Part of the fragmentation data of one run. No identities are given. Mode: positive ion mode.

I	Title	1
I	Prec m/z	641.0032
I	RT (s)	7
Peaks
640.9985	0.655
602.0384	1.000
602.0096	0.545
584.8324	0.418
572.1212	0.418
565.7616	0.436
519.2903	0.382
516.7950	0.527
489.0051	0.563
467.9163	0.527
465.8240	0.527
465.1225	0.491
462.9287	0.436
379.9131	0.382
374.3679	0.418
347.8103	0.491
341.9850	0.491
328.9989	0.455

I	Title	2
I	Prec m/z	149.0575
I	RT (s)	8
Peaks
149.0589	1.000
138.9932	0.018
133.9751	0.021
132.9450	0.019
105.0299	0.068
103.0324	0.020

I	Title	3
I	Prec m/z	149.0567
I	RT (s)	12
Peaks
149.0586	1.000
146.0260	0.130
131.9908	0.033
128.0874	0.027
128.0196	0.401
113.0529	0.036
110.0065	0.266
105.0300	0.069
82.0114	0.113

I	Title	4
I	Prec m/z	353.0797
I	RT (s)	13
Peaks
353.0803	1.000
351.0204	0.099
341.2547	0.094
329.2489	0.071
322.0122	0.065
316.0185	0.079
275.9732	0.074
272.0657	0.178
263.0630	0.065
256.1100	0.074
252.9598	0.071
245.0038	0.071
242.0620	0.088
234.9667	0.164
218.9461	0.068
216.9520	0.125
198.9375	0.105
182.0299	0.074

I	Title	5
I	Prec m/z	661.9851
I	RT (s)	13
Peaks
661.9791	0.139
659.9839	1.000
622.0157	0.053
617.1177	0.056
536.8264	0.044
470.8951	0.039
457.1135	0.039
403.1070	0.039
353.0935	0.070
337.0757	0.044
335.9391	0.039
333.8027	0.047
333.0325	0.039
303.0515	0.053
288.9238	0.108
258.8997	0.067
220.9297	0.039
206.9587	0.041

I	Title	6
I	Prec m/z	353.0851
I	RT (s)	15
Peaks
353.0834	0.679
351.1711	0.175
305.0774	0.140
281.0673	0.155
273.0811	0.166
273.0543	0.163
272.1346	0.158
272.0647	1.000
264.0775	0.596
263.0571	0.192
245.0502	0.407
242.0541	0.281
203.0542	0.172
200.0428	0.158
191.0391	0.155
182.0362	0.163
174.0430	0.152
145.0459	0.140

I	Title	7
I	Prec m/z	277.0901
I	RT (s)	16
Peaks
277.0900	1.000
275.1136	0.053
265.9680	0.055
255.0437	0.057
253.0328	0.057
245.0648	0.085
236.1369	0.055
232.0740	0.059
228.0766	0.045
224.7706	0.047
200.0369	0.049
187.0828	0.053
184.9951	0.049
182.0119	0.043
170.0313	0.053
137.0225	0.047
133.0587	0.045
87.0423	0.057

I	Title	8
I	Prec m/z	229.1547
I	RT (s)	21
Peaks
229.1566	1.000
224.9473	0.048
222.9620	0.037
218.9819	0.037
207.0107	0.063
205.0977	0.040
190.0254	0.052
188.9713	0.038
172.0979	0.040
170.0758	0.058
165.9626	0.042
161.0101	0.038
153.0461	0.043
149.0582	0.078
144.9565	0.040
143.0734	0.037
142.0821	0.089
123.9431	0.042

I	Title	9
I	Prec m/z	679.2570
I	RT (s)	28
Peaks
677.0657	0.051
573.4056	0.072
563.0558	0.048
559.0809	0.053
539.5276	0.051
537.0643	0.101
520.9891	0.056
506.8763	0.051
467.9450	0.048
451.0262	0.058
428.0486	0.048
425.9047	0.058
366.1358	0.237
365.1385	1.000
338.1076	0.246
337.1031	0.572
280.2076	0.048
201.0277	0.041

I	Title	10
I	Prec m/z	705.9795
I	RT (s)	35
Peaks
705.9849	0.343
646.0076	0.097
645.0222	0.055
644.9194	0.091
644.0040	1.000
643.9376	0.113
612.5758	0.061
607.0876	0.072
602.0247	0.097
495.9517	0.064
490.5877	0.061
436.8766	0.061
407.0771	0.105
396.0652	0.055
365.1376	0.262
318.9456	0.083
177.0551	0.066
120.9875	0.061

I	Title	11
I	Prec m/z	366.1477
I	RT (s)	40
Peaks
344.1092	0.962
286.0076	1.000

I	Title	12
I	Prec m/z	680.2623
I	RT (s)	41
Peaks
643.1575	0.046
614.0357	0.064
567.8668	0.046
562.5186	0.048
560.0179	0.037
540.9521	0.046
510.5638	0.042
466.9678	0.050
455.9955	0.057
367.1485	0.080
366.1372	0.112
365.1336	1.000
338.1104	0.050
338.0840	0.041
337.1083	0.304
268.0600	0.050
262.0192	0.062
233.0600	0.037

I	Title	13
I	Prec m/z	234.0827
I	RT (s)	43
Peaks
234.0822	1.000
222.9282	0.271
216.0038	0.288
212.9589	0.373
210.9507	0.322
210.8556	0.339
201.0033	0.305
183.9003	0.356
182.9238	0.491
146.9695	0.390
105.0270	0.509

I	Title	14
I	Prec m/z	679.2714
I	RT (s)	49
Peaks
665.9656	0.082
602.7661	0.054
589.4352	0.052
567.1194	0.045
541.9602	0.062
519.9678	0.059
512.8878	0.094
460.9538	0.059
441.5322	0.074
440.8667	0.047
406.0067	0.054
366.1445	0.161
366.0927	0.052
365.1347	1.000
356.9956	0.052
338.1071	0.109
337.1034	0.616
275.0496	0.059

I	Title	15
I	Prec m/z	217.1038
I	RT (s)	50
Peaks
217.1043	1.000
204.0542	0.096
198.0892	0.074
193.1426	0.096
186.0481	0.064
176.9697	0.070
130.9965	0.064
128.9865	0.077
106.0068	0.103
95.0863	0.103
87.0391	0.054

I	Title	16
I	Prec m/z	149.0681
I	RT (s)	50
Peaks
105.0299	1.000

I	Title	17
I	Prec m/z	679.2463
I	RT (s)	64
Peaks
622.0159	0.055
551.9917	0.078
543.6017	0.049
541.9204	0.087
427.4416	0.090
367.1409	0.058
366.1412	0.305
365.1378	1.000
364.1753	0.061
340.1253	0.058
338.1015	0.084
337.1041	0.910
328.0190	0.061
300.9986	0.076
237.0495	0.058

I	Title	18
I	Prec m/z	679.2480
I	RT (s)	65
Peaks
662.9004	0.058
622.0327	0.048
606.6334	0.060
597.9606	0.044
556.2632	0.048
535.4233	0.037
524.9163	0.033
494.9006	0.042
367.1448	0.054
366.1345	0.129
365.1352	1.000
364.9849	0.033
338.1063	0.064
337.1041	0.397
335.1599	0.056
329.0790	0.052
289.1066	0.060
185.0938	0.056

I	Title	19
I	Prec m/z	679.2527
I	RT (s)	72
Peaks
628.8405	0.082
622.7490	0.120
608.0288	0.079
600.9134	0.079
595.7574	0.079
576.3097	0.140
566.4108	0.089
537.9807	0.079
535.9648	0.082
465.0341	0.103
366.1422	0.411
366.0864	0.089
365.1352	1.000
338.1141	0.164
337.1062	0.363
322.9872	0.092
243.0612	0.116
97.0245	0.103

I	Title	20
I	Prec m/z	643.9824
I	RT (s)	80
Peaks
641.0054	1.000
607.9270	0.436
603.0213	0.339
602.0638	0.339
602.0254	0.871
598.9695	0.500
596.2966	0.371
553.9034	0.420
514.4292	0.387
507.8264	0.322
503.8206	0.322
472.4653	0.420
469.2863	0.516
450.9471	0.339
449.3692	0.322
337.1053	0.613
294.8125	0.420
175.0239	0.371

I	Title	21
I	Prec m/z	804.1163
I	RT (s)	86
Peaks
705.9750	0.071
683.7642	0.048
643.9984	0.187
641.9910	0.041
622.0298	0.109
596.8257	0.071
592.0278	0.046
577.3562	0.057
557.9936	0.039
530.8953	0.071
524.0738	0.082
488.7894	0.052
477.9801	0.039
450.4772	0.064
366.9276	0.071
196.0469	0.043
184.0997	0.166
183.0995	1.000

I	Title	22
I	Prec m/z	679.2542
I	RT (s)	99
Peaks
622.0357	0.066
617.9455	0.046
593.5015	0.085
582.8867	0.049
573.6171	0.068
562.9398	0.041
560.2648	0.049
548.9758	0.046
540.0085	0.049
521.1739	0.041
510.0036	0.104
366.1400	0.141
365.1377	1.000
338.1066	0.117
337.1057	0.391
337.0317	0.044
267.0602	0.044
183.0964	0.063

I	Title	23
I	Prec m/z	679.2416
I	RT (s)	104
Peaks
628.7329	0.047
578.6458	0.074
558.8549	0.047
558.8130	0.042
427.8467	0.040
412.8218	0.054
408.9960	0.040
398.7929	0.040
385.9883	0.056
368.0136	0.040
367.8533	0.047
366.1508	0.384
365.1334	1.000
338.1260	0.045
337.4172	0.045
337.1067	0.460
334.8270	0.045
316.9984	0.042

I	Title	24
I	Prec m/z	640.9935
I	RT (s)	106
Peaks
637.9709	1.000
603.0552	0.327
602.0169	0.750
588.8316	0.385
537.8906	0.346
532.8452	0.385
528.0273	0.346
513.9625	0.346
510.1718	0.327
464.0217	0.423
417.0643	0.539
407.0549	0.596
351.0214	0.404
343.8535	0.711
338.1158	0.442
330.1037	0.577
326.0450	0.327
228.9701	0.577

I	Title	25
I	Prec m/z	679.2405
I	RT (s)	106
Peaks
671.1322	0.066
623.0234	0.056
622.0256	0.072
611.9216	0.075
566.1130	0.078
540.0319	0.078
486.0813	0.075
413.0470	0.063
403.9989	0.066
369.0486	0.069
367.1468	0.110
366.1408	0.433
365.1371	1.000
354.1114	0.050
339.1147	0.060
338.1090	0.060
337.1014	0.561
336.0063	0.094

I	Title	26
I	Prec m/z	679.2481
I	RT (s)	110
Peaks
677.0172	0.035
622.0477	0.077
601.8245	0.049
565.7702	0.052
525.0052	0.042
521.6874	0.073
497.0655	0.040
485.0634	0.037
477.0297	0.035
366.7634	0.033
366.1440	0.208
365.1360	1.000
339.1070	0.051
338.1078	0.136
337.1078	0.384
282.9626	0.049
268.9915	0.054
235.0638	0.033

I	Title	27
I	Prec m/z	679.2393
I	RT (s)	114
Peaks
665.7059	0.049
655.6506	0.045
581.9009	0.068
558.0157	0.045
557.9621	0.044
556.9213	0.045
473.1317	0.044
466.9129	0.049
398.9504	0.047
367.1448	0.119
366.1314	0.176
365.1333	1.000
365.0819	0.070
338.1093	0.057
337.8576	0.045
337.1531	0.045
337.1077	0.316
272.9986	0.044

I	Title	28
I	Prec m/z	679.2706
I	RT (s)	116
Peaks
629.1581	0.051
622.0402	0.049
609.4805	0.034
583.4708	0.034
560.1182	0.035
526.0194	0.039
468.8752	0.038
401.0897	0.042
397.1514	0.037
368.0110	0.031
366.1402	0.239
365.1367	1.000
364.7333	0.031
338.1106	0.091
337.1059	0.406
317.0061	0.039
185.0720	0.031
146.0880	0.038

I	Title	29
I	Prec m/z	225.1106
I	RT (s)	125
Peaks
225.1078	1.000
223.1397	0.112
214.9323	0.062
206.1573	0.079
194.0061	0.102
188.9677	0.056
172.9539	0.072
160.9885	0.076
154.9393	0.053
105.0426	0.056

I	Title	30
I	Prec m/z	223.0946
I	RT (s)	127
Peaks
223.0960	1.000
221.0663	0.062
205.0154	0.075
195.9715	0.062
195.0978	0.134
182.9536	0.078
177.0594	0.114
173.9627	0.082
173.1169	0.114
172.9071	0.118
163.0757	0.072
154.9671	0.075
154.9410	0.062
148.1118	0.098
141.9544	0.069
137.0592	0.101
136.9179	0.098
135.1157	0.065

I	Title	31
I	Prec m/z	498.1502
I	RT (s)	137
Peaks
498.1534	1.000
456.8996	0.162
337.1093	0.319
319.1272	0.152
318.1209	0.204
317.1353	0.262
306.0807	0.167
299.1075	0.188
298.1192	0.157
291.2014	0.199
282.0956	0.167
281.1035	0.335
232.0524	0.157
227.0845	0.225
209.0875	0.204
197.0834	0.183
185.0793	0.712
105.0318	0.267

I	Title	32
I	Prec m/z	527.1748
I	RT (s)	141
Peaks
527.1779	1.000
466.1732	0.063
465.1659	0.072
385.1266	0.063
385.0761	0.075
380.0805	0.066
341.9320	0.113
337.1141	0.102
334.9124	0.063
330.0837	0.072
302.1207	0.116
300.1566	0.125
291.0837	0.087
267.0887	0.090
260.1559	0.072
249.9937	0.069
184.0604	0.060
181.0547	0.078

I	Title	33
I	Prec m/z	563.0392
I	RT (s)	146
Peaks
549.9852	0.078
523.3278	0.083
499.1221	0.114
492.8171	0.066
456.5194	0.081
431.0505	0.063
359.0191	0.088
339.0994	0.106
323.1001	0.066
312.9392	0.063
311.0320	0.106
294.9624	0.086
294.0183	0.192
293.0126	1.000
277.0962	0.096
272.0367	0.131
149.0577	0.141
105.0354	0.083

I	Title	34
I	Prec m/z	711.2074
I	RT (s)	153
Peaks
711.2103	1.000
678.8871	0.091
624.6970	0.125
571.9758	0.083
550.0344	0.081
549.1570	0.184
444.0873	0.086
405.0518	0.065
399.0808	0.073
366.1429	0.101
366.0832	0.065
365.1393	0.135
337.1112	0.065
271.0427	0.073
245.0012	0.083
177.1254	0.070
163.0726	0.070
128.0688	0.070

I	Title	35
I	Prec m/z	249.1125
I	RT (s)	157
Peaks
249.1141	1.000
244.1537	0.074
234.0697	0.087
233.1166	0.084
219.1043	0.114
204.0750	0.071
203.0684	0.079
192.0655	0.079
189.0532	0.084
188.0870	0.071
187.0737	0.169
185.0534	0.076
183.1035	0.117
161.1055	0.090
159.0792	0.264
158.9809	0.134
157.0589	0.076
147.0783	0.074

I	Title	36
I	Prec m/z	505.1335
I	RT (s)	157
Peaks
505.1324	1.000
503.2755	0.098
466.8002	0.046
411.1002	0.061
373.6800	0.055
365.0760	0.048
346.1983	0.043
337.1071	0.127
335.1333	0.055
331.0753	0.064
328.9949	0.045
267.1167	0.045
262.0723	0.046
262.0221	0.045
233.0731	0.052
206.1156	0.066
177.0999	0.059
151.1169	0.057

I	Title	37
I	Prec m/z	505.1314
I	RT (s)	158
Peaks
505.1358	1.000
503.1121	0.056
480.9840	0.062
470.1359	0.081
451.1460	0.056
443.2091	0.056
442.0699	0.075
418.1131	0.056
414.9969	0.059
372.1562	0.065
337.0770	0.081
312.1268	0.067
267.1622	0.056
249.0453	0.148
221.0695	0.089
199.0771	0.070
191.1413	0.056
149.0587	0.073

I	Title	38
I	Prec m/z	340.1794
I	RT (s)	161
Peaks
340.1785	0.378
338.1086	1.000
337.1123	0.094
324.2610	0.034
294.0060	0.061
279.0416	0.037
245.1149	0.034
232.8769	0.034
215.0362	0.041
195.1345	0.035
179.0033	0.041
168.0720	0.045
163.0716	0.120
129.0924	0.042
125.0570	0.034
105.0171	0.047
105.0036	0.041
98.0631	0.034

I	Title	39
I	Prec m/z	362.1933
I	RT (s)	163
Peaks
362.1903	1.000
360.1830	0.091
335.1212	0.084
301.0030	0.084
299.1862	0.060
289.0594	0.056
277.1041	0.053
265.1737	0.053
257.0818	0.056
237.0638	0.119
236.1212	0.049
234.9886	0.047
227.1760	0.053
179.0669	0.053
163.0733	0.209
151.0413	0.077
123.0430	0.084
85.0974	0.060

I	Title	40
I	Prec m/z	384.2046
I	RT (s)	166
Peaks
384.2042	1.000
373.2139	0.037
339.1398	0.028
334.0927	0.048
325.1582	0.040
294.9186	0.033
292.0439	0.039
291.1606	0.028
269.1323	0.033
269.0143	0.030
267.1305	0.040
251.0557	0.027
223.1251	0.032
188.0989	0.033
181.0493	0.027
154.1164	0.034
136.0027	0.031
133.0850	0.030

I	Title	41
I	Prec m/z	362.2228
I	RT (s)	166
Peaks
308.7171	0.248
308.0844	0.248
287.1687	0.298
278.0779	0.364
237.0378	0.298
223.1347	0.248
208.0994	0.223
196.1173	0.198
177.1091	0.264
168.1093	0.231
164.0815	0.314
163.0726	0.735
157.0868	0.223
155.0937	0.421
124.0786	0.281
116.0690	0.215
101.0515	0.331
89.0567	1.000

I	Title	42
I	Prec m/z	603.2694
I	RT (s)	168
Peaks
433.1738	0.028
417.1720	0.039
416.1664	0.166
415.1652	1.000
263.0804	0.065
245.0703	0.110
227.0577	0.060

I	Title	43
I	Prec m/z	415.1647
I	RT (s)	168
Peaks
415.1647	1.000
413.2755	0.050
413.2016	0.068
406.2609	0.040
391.0109	0.037
352.2032	0.030
338.1270	0.044
334.0892	0.033
320.1243	0.038
264.0775	0.044
263.0818	0.774
245.0714	0.640
227.0606	0.355
212.1308	0.049
211.0981	0.036
209.0457	0.108
163.0461	0.033
151.0731	0.030

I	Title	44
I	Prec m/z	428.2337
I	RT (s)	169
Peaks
428.2314	1.000
425.7229	0.182
381.1451	0.089
363.0795	0.050
339.2349	0.048
334.1011	0.132
309.1942	0.060
303.0597	0.064
291.0810	0.062
271.0452	0.054
255.0938	0.050
239.1357	0.048
212.1250	0.095
177.1081	0.064
166.0911	0.054
163.1150	0.062
149.0640	0.062
141.0863	0.064

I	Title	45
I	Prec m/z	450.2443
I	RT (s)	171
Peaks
450.2435	1.000
447.7288	0.034
447.2352	0.036
406.9999	0.024
376.0943	0.029
334.0833	0.032
333.0786	0.042
284.1241	0.028
241.1901	0.023
232.1313	0.024
215.0244	0.033
210.1161	0.032
188.1022	0.031
166.0948	0.039
149.0643	0.031
144.0770	0.030
111.0362	0.023
101.0571	0.025

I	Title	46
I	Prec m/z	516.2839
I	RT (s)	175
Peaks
516.2827	1.000
513.2850	0.066
354.1817	0.064
337.0045	0.074
308.1525	0.071
307.1562	0.077
303.1479	0.089
303.0407	0.071
227.0246	0.071
211.1681	0.212
210.1218	0.071
191.1445	0.115
188.1025	0.069
180.1046	0.064
145.0459	0.107
144.0712	0.066
141.0905	0.074
127.0331	0.120

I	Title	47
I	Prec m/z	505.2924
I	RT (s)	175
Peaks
390.1299	0.089
315.1180	0.123
314.0673	0.084
313.0579	0.293
295.0522	1.000
293.1692	0.103
292.1140	0.084
277.0616	0.081
267.0559	0.251
249.0395	0.121
233.0822	0.160
188.0989	0.071
183.1217	0.071
179.0005	0.163
177.1125	0.071
160.9981	0.081
144.0746	0.145
133.0833	0.222

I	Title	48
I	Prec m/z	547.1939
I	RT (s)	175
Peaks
339.1128	0.023
338.1083	0.208
337.1056	1.000
233.0785	0.148

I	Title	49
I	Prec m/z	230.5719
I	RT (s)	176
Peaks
225.0669	0.161
215.0224	0.194
207.0529	0.264
205.0470	0.033
197.0101	0.409
186.0425	0.040
184.0079	0.033
181.0361	0.072
179.0036	0.248
167.0191	0.047
165.9951	0.072
163.0261	0.273
161.9913	0.037
160.9916	0.105
150.0612	0.212
149.0604	0.137
107.0380	0.032
105.0307	1.000

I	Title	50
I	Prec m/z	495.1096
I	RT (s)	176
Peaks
495.1123	0.101
493.1797	0.200
460.1422	0.126
459.1330	0.538
319.1055	0.097
311.0797	0.147
305.0292	0.302
304.0347	0.157
303.0304	1.000
301.0973	0.316
287.0204	0.078
285.0651	0.463
285.0225	0.111
283.0837	0.096
267.0538	0.352
249.0440	0.092
197.0170	0.097
160.9895	0.167

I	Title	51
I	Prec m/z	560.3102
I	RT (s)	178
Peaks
560.3115	1.000
557.8049	0.089
557.2971	0.091
549.3186	0.214
525.1824	0.098
513.2788	0.048
492.1466	0.048
483.7803	0.050
439.0234	0.050
432.7176	0.055
380.3032	0.051
365.0300	0.048
337.1068	0.116
312.6980	0.086
255.1465	0.050
233.0971	0.058
188.1052	0.046
184.0588	0.056

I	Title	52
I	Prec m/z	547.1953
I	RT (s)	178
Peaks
339.1096	0.026
338.1090	0.161
337.1056	1.000
233.0789	0.120

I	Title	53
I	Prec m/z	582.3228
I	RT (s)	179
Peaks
582.3259	1.000
579.8394	0.125
579.3160	0.200
434.1906	0.081
376.9799	0.089
337.1111	0.125
337.0914	0.103
321.1047	0.081
310.1217	0.106
288.0901	0.086
269.1685	0.147
267.1572	0.086
267.0925	0.089
262.0608	0.100
223.0367	0.086
221.1355	0.081
195.0943	0.128
171.1140	0.086

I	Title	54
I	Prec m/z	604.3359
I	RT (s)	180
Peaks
604.3382	1.000
601.3158	0.127
578.2324	0.097
509.6223	0.091
493.0152	0.094
487.0996	0.091
486.9900	0.084
440.9650	0.091
427.9901	0.081
399.0784	0.084
398.1111	0.110
365.1332	0.091
333.2433	0.097
288.1027	0.120
254.1497	0.149
175.0932	0.130
99.0392	0.146
89.0583	0.088

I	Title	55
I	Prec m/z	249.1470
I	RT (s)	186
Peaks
249.1447	1.000
238.0979	0.038
231.1031	0.078
226.0220	0.078
225.7543	0.045
223.0932	0.040
203.0092	0.058
183.0265	0.043
179.0113	0.067
174.0382	0.107
130.0642	0.040
105.0306	0.067
77.0019	0.051

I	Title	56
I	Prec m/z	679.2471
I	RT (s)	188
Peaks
663.3627	0.060
640.0706	0.066
564.6255	0.077
511.2234	0.056
502.2952	0.062
491.2706	0.072
469.5601	0.056
407.2552	0.070
399.0880	0.062
366.1406	0.408
365.1352	1.000
338.1102	0.246
337.1059	0.551
332.0994	0.056
331.2121	0.089
280.1708	0.060
193.1264	0.095
83.0393	0.083

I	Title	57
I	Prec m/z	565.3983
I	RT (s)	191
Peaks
565.3965	1.000
563.3313	0.187
493.4880	0.090
455.9831	0.100
438.1268	0.097
434.0990	0.100
413.8477	0.097
408.1677	0.100
392.0839	0.093
389.1907	0.100
358.2043	0.097
338.1088	0.153
337.0998	0.196
327.0845	0.103
315.1552	0.090
270.1297	0.097
194.1600	0.093
177.1112	0.097

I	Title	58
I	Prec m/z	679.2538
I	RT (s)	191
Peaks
677.3333	0.056
535.4565	0.043
513.9443	0.038
511.2663	0.044
509.9759	0.038
407.0678	0.037
367.1425	0.073
366.1375	0.295
365.1367	1.000
338.1081	0.141
337.1070	0.571
307.2859	0.037
269.8214	0.039
266.0338	0.039
257.0995	0.037
222.9648	0.035
195.1031	0.059
135.0784	0.042

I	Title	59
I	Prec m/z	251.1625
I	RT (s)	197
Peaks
251.1618	1.000
240.0594	0.043
230.0717	0.047
199.0966	0.051
198.9187	0.073
105.0328	0.102

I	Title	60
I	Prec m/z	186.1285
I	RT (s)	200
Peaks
182.0418	0.069
181.9528	0.080
181.1249	0.315
164.1105	0.062
163.1122	1.000
162.9984	0.053
145.1027	0.230
135.9443	0.037
128.0848	0.064
127.0940	0.179
109.0501	0.069
99.0593	0.044
81.0671	0.078
79.0154	0.051

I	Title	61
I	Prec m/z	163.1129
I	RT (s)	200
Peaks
160.0688	0.256
149.0638	1.000
145.0994	0.140
145.0585	0.174
144.9904	0.165
140.0599	0.380
137.0560	0.545
120.0283	0.215
110.0384	0.248
105.0305	0.785
95.0080	0.264

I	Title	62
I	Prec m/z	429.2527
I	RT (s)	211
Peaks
429.2550	1.000
409.2117	0.079
405.1537	0.103
399.1059	0.079
398.1703	0.110
393.2350	0.090
391.2296	0.110
369.1698	0.079
360.2235	0.093
355.0663	0.086
324.9455	0.083
323.0415	0.093
317.2417	0.083
313.2090	0.107
296.1752	0.090
261.1142	0.110
151.0748	0.086
87.0423	0.124

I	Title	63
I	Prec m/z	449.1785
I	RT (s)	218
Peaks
449.1772	1.000
447.2645	0.105
447.2349	0.088
446.2291	0.060
425.1146	0.054
405.1299	0.056
403.0007	0.052
374.9171	0.056
365.2940	0.047
364.2158	0.054
333.1104	0.082
294.1818	0.049
245.1567	0.067
243.1249	0.049
239.1281	0.090
199.0615	0.049
175.0701	0.045
105.0691	0.062

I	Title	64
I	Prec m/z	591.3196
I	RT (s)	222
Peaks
589.3764	0.052
589.2996	0.055
469.2458	0.101
468.2463	0.210
466.2429	0.109
466.2067	0.058
344.1734	0.109
343.1622	0.140
337.1049	0.122
304.1833	0.143
303.1699	1.000
302.1612	0.061
301.1570	0.673
267.1703	0.049
195.0977	0.053
180.0996	0.497
165.0756	0.050
161.1287	0.056

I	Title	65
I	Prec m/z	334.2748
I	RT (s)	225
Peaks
334.2745	1.000
316.1440	0.088
303.1747	0.132
287.1985	0.085
276.9913	0.088
275.1273	0.081
249.0910	0.139
223.0819	0.071
222.0474	0.078
209.1747	0.102
183.0398	0.088
151.0677	0.153
150.0618	0.214
149.0613	0.749
137.1229	0.102
124.0726	0.180
105.0306	0.169
84.0396	0.119

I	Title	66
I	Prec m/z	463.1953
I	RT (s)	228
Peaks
463.1947	1.000
461.2914	0.096
461.2363	0.085
460.5519	0.069
460.3323	0.071
437.1559	0.089
422.0847	0.073
397.1270	0.103
356.1534	0.078
347.1205	0.108
334.1012	0.080
300.1662	0.067
280.2835	0.064
263.2340	0.103
245.1515	0.094
170.1051	0.064
135.0573	0.064
115.9647	0.083

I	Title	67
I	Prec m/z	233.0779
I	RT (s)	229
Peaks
233.0773	1.000
218.0669	0.064
216.1126	0.064
215.0232	0.072
213.0832	0.074
212.1049	0.074
209.9488	0.042
209.0638	0.069
173.9528	0.057
150.9365	0.106
144.0791	0.047
123.1170	0.081
105.0295	0.141

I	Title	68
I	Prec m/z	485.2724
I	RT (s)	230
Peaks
485.2656	0.263
483.3152	0.076
465.2885	0.078
449.2731	0.071
433.3100	0.067
426.1948	0.151
409.0511	0.071
368.0602	0.076
322.9567	0.073
296.1527	0.065
289.2360	0.067
263.1021	0.071
251.1147	0.089
165.0023	0.065
163.1215	0.114
163.0763	0.076
162.1119	1.000
105.0214	0.073

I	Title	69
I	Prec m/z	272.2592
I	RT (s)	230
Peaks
270.1480	0.169
255.2573	0.101
254.7210	0.090
254.2511	1.000
236.1332	0.129
216.0944	0.090
209.0657	0.101
207.0302	0.112
189.0586	0.169
175.0239	0.112
99.0401	0.146

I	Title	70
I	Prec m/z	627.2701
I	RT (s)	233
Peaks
627.2712	0.251
625.3750	0.124
625.3392	0.081
625.0320	0.308
624.0320	1.000
623.0304	0.151
540.0724	0.081
527.1316	0.103
509.1469	0.081
478.7791	0.086
471.1964	0.105
419.2538	0.070
407.0786	0.078
334.0931	0.070
309.1947	0.078
308.9977	0.078
307.3248	0.086
181.0530	0.070

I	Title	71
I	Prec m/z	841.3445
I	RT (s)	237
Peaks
841.3447	1.000
820.4416	0.072
808.2843	0.075
781.3470	0.130
771.1489	0.077
710.5578	0.069
705.4764	0.108
649.0604	0.072
633.1566	0.075
541.7325	0.072
541.2608	0.075
449.0977	0.072
417.2141	0.075
415.9582	0.083
389.2543	0.094
363.2003	0.099
235.1340	0.075
149.1325	0.088

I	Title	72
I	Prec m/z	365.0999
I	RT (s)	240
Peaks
365.1020	1.000
363.2561	0.064
363.2196	0.070
359.2537	0.061
347.2116	0.081
333.7012	0.112
323.1733	0.092
298.1396	0.087
277.0838	0.092
275.0838	0.064
245.1330	0.073
237.1034	0.064
231.1445	0.081
180.9799	0.064
175.1465	0.064
165.0162	0.084
135.1191	0.061
105.0318	0.070

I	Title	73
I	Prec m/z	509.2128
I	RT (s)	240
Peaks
509.2129	1.000
507.3335	0.217
507.2981	0.166
505.2971	0.079
497.4206	0.079
488.0554	0.090
454.5507	0.079
439.3215	0.100
408.0467	0.079
396.1155	0.093
391.1537	0.103
389.0396	0.093
375.6570	0.155
373.0327	0.093
323.1805	0.131
249.2168	0.097
167.1066	0.083
139.1136	0.079

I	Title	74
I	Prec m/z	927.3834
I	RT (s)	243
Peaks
927.3879	1.000
922.9834	0.077
908.9799	0.102
892.5216	0.077
888.0336	0.077
871.2668	0.080
867.3688	0.200
787.0364	0.086
752.8729	0.086
740.9738	0.092
729.3875	0.095
644.0035	0.123
623.2409	0.077
619.6596	0.077
432.2852	0.111
239.1397	0.086
204.0968	0.074
193.1297	0.102

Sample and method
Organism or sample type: Homo sapiens
Instrument: maXis
Study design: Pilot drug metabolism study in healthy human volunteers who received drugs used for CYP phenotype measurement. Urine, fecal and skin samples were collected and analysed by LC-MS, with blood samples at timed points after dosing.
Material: feces
Clinical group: healthy
Title: DrugMetabolism
Keywords: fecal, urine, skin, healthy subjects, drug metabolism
